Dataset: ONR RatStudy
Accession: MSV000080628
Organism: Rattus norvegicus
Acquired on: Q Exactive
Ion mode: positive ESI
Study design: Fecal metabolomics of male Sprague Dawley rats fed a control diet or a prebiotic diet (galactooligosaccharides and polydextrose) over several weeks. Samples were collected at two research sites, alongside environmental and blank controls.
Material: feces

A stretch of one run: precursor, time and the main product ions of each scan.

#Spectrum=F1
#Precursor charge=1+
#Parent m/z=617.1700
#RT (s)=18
617.1648, 100%;
455.1056, 18%;
454.0987, 32%;
373.0724, 18%;
365.0777, 18%;
311.0641, 84%;
293.0536, 74%;
292.0456, 11%;
291.0385, 14%;
203.0225, 14%;
201.0067, 11%;
185.0121, 15%;
173.0121, 13%;
158.9963, 14%

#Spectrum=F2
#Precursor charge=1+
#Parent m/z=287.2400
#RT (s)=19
287.2435, 29%;
269.2331, 6%;
256.0359, 3%;
228.0570, 3%;
172.1526, 10%;
171.1491, 100%;
154.0724, 2%;
101.0789, 5%;
100.0756, 99%;
84.0808, 3%;
72.0810, 3%;
70.0654, 2%

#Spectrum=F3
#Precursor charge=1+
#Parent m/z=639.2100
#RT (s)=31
639.2106, 100%;
623.9107, 5%;
505.3940, 4%;
464.8487, 4%;
127.0392, 7%;
99.0436, 5%;
98.9071, 4%;
85.0285, 7%;
83.0497, 4%;
69.0338, 5%;
50.9510, 3%

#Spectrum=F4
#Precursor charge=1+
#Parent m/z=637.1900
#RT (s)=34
637.1966, 100%;
549.5789, 5%;
166.0866, 6%;
140.0683, 7%;
127.0389, 7%;
126.0548, 5%;
120.0809, 7%;
109.0285, 6%;
99.0440, 7%;
97.0283, 8%;
85.0287, 11%;
81.0337, 6%;
70.0655, 5%;
69.0339, 9%

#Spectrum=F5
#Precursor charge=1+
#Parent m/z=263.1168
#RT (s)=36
239.9590, 5%;
190.0894, 4%;
156.1022, 2%;
129.0546, 7%;
111.0441, 4%;
100.0473, 5%;
99.0441, 100%;
85.0285, 3%;
83.0493, 5%;
81.0337, 2%;
73.0109, 6%;
71.0494, 9%;
70.0656, 2%;
69.0338, 10%

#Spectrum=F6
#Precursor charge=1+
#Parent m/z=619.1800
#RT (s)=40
619.1841, 100%;
434.2138, 4%;
429.3361, 5%;
129.0540, 5%;
99.0440, 16%

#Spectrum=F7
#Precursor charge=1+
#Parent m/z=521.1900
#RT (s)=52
521.1837, 100%;
361.7917, 7%;
319.8495, 6%;
312.9653, 7%;
301.0611, 9%;
300.0614, 15%;
299.0618, 23%;
225.0442, 6%;
168.0551, 9%;
167.0556, 13%;
154.8369, 7%;
140.0683, 11%;
139.1823, 7%;
91.0574, 12%

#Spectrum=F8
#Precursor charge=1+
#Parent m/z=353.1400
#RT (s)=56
230.1400, 4%;
224.0891, 9%;
173.0807, 17%;
147.0583, 9%;
129.0543, 13%;
127.0391, 4%;
111.0441, 9%;
100.0472, 3%;
99.0440, 100%;
86.0963, 7%;
84.0809, 5%;
83.0491, 4%;
71.0496, 4%;
70.0654, 4%

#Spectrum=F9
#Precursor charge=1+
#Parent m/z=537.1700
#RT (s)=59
534.2732, 3%;
427.4853, 3%;
359.0252, 3%;
300.0610, 7%;
299.0607, 33%;
234.0637, 3%;
167.0554, 14%;
142.0768, 3%;
140.0682, 100%;
91.0575, 5%

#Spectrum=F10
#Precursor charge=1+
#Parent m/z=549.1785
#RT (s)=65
549.1788, 100%;
457.1362, 2%;
296.0833, 1%;
293.7075, 1%;
277.0894, 5%;
140.0683, 5%

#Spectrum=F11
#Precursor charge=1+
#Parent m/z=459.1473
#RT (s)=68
459.1474, 100%;
454.7141, 1%;
298.8900, 1%;
298.1148, 1%;
180.0958, 1%;
165.1245, 1%;
140.0686, 1%;
138.0556, 1%;
87.8761, 1%;
84.0809, 1%;
72.0812, 1%

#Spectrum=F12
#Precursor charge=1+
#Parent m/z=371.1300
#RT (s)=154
292.1726, 3%;
291.1697, 12%;
273.1596, 5%;
228.0325, 2%;
167.0898, 10%;
166.0863, 100%;
148.0756, 12%;
126.0913, 4%;
91.0577, 3%;
86.0967, 2%
